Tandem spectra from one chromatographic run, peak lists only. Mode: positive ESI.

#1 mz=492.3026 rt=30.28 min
peakList <- data.frame(mzs = c(184.069, 126.168, 108.147, 214.878, 281.061, 320.865, 363.407, 371.748, 478.337, 104.105, 353.143, 433.039, 420.180, 281.996, 384.667, 414.064, 463.198, 384.145, 452.735, 309.243, 297.188, 456.810),
  intensities = c(999, 483, 467, 459, 442, 418, 410, 410, 410, 401, 401, 401, 385, 377, 377, 377, 377, 369, 369, 360, 352, 352))

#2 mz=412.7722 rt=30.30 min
peakList <- data.frame(mzs = c(337.209, 394.754, 399.292, 343.207, 318.906, 371.257, 300.170, 330.815, 389.271, 375.761, 300.825, 283.252, 319.191, 382.265, 310.913, 370.869, 410.777, 278.882, 350.867, 369.077, 305.232, 371.760),
  intensities = c(999, 521, 331, 310, 287, 283, 261, 252, 252, 248, 230, 225, 225, 221, 217, 217, 217, 212, 212, 212, 208, 203))

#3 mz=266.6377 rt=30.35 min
peakList <- data.frame(mzs = c(124.999, 136.930, 202.892, 155.103, 152.953, 169.043, 194.157, 180.959, 119.926, 189.122, 223.063, 240.143, 156.951, 140.897, 192.962, 203.138, 97.968, 212.912, 184.073, 241.114, 130.997, 212.146),
  intensities = c(999, 960, 807, 717, 653, 653, 653, 640, 628, 628, 615, 615, 563, 551, 551, 551, 538, 538, 525, 525, 512, 500))

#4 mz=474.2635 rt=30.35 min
peakList <- data.frame(mzs = c(474.268, 416.482, 379.729, 397.743, 394.229, 297.365, 400.726, 389.352, 405.185, 353.135, 375.822, 472.357, 437.339, 469.160, 379.853, 90.940, 403.985, 234.905, 400.842, 385.845, 459.290, 458.186),
  intensities = c(999, 500, 491, 482, 464, 456, 456, 438, 403, 386, 386, 386, 377, 377, 368, 359, 359, 350, 350, 342, 342, 333))

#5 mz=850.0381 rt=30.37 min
peakList <- data.frame(mzs = c(808.003, 850.042, 144.059, 803.709, 299.271, 396.166, 684.833, 512.809, 814.926, 810.029, 642.309, 740.810, 808.575, 495.309, 497.157, 816.550, 836.800, 847.591, 343.265, 478.336, 846.255, 766.934),
  intensities = c(999, 418, 398, 359, 353, 333, 300, 294, 294, 281, 268, 255, 255, 248, 248, 248, 248, 248, 242, 242, 242, 235))

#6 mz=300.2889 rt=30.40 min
peakList <- data.frame(mzs = c(300.289, 194.911, 223.108, 269.136, 278.158, 262.925, 240.096, 260.981, 297.681, 269.922, 259.115, 268.878, 175.062, 242.094, 295.906, 249.897, 170.011, 246.898, 67.025, 221.104, 253.940, 260.172),
  intensities = c(999, 470, 389, 343, 337, 325, 302, 302, 302, 296, 290, 290, 256, 238, 238, 232, 221, 221, 215, 215, 215, 215))

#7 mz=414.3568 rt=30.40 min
peakList <- data.frame(mzs = c(414.363, 337.205, 371.765, 365.342, 371.265, 380.769, 412.256, 114.952, 372.948, 405.461, 360.859, 239.047, 384.861, 370.747, 374.139, 412.204, 363.732, 359.867, 371.783, 283.259, 323.127, 412.309),
  intensities = c(999, 695, 593, 492, 468, 445, 445, 414, 414, 414, 406, 398, 398, 390, 390, 390, 382, 375, 375, 367, 367, 367))

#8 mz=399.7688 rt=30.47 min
peakList <- data.frame(mzs = c(339.218, 331.219, 355.231, 298.316, 320.203, 359.909, 295.202, 267.127, 380.862, 386.777, 297.901, 388.796, 174.994, 382.809, 124.001, 367.195, 107.089, 269.068, 104.106, 102.088, 146.980, 335.192),
  intensities = c(999, 625, 625, 617, 565, 547, 530, 487, 478, 478, 469, 460, 443, 434, 426, 426, 417, 417, 408, 400, 400, 391))

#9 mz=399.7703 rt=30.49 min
peakList <- data.frame(mzs = c(329.196, 163.014, 331.206, 91.058, 184.069, 357.218, 136.927, 311.182, 281.688, 349.881, 344.841, 348.387, 313.210, 331.232, 377.764, 386.752, 315.209, 339.213, 341.353, 272.152, 321.205, 360.877),
  intensities = c(999, 955, 744, 733, 644, 644, 611, 611, 599, 588, 577, 577, 566, 566, 566, 566, 544, 544, 544, 533, 533, 533))

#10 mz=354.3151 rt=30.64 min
peakList <- data.frame(mzs = c(264.267, 124.995, 299.041, 184.077, 228.026, 310.104, 331.310, 243.085, 155.006, 311.134, 276.936, 287.923, 289.250, 306.146, 350.975, 150.043, 253.237, 349.304, 287.144, 321.161, 333.300, 265.278),
  intensities = c(999, 695, 468, 460, 460, 453, 437, 421, 382, 375, 367, 367, 367, 351, 351, 343, 343, 343, 320, 320, 320, 312))

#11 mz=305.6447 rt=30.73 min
peakList <- data.frame(mzs = c(275.043, 193.966, 219.909, 218.943, 251.913, 297.880, 245.155, 243.154, 259.981, 118.920, 212.244, 282.920, 284.147, 300.925, 203.908, 259.103, 154.936, 280.991, 249.916, 252.103, 286.114, 215.082),
  intensities = c(999, 687, 656, 552, 541, 531, 520, 489, 489, 479, 479, 479, 479, 479, 468, 468, 458, 458, 448, 437, 437, 416))

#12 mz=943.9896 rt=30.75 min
peakList <- data.frame(mzs = c(943.993, 469.833, 764.442, 382.070, 717.354, 191.124, 844.816, 932.555, 884.148, 881.661, 786.006, 560.210, 766.703, 568.268, 867.190, 942.089, 832.688, 438.851, 550.314, 896.168, 896.972, 813.650),
  intensities = c(999, 911, 779, 749, 749, 734, 661, 646, 617, 587, 558, 529, 514, 500, 500, 500, 455, 441, 441, 441, 441, 411))

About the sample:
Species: Mus musculus
MS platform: maXis
This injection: material: brain
Data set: Autism MIA mouse model 20140808
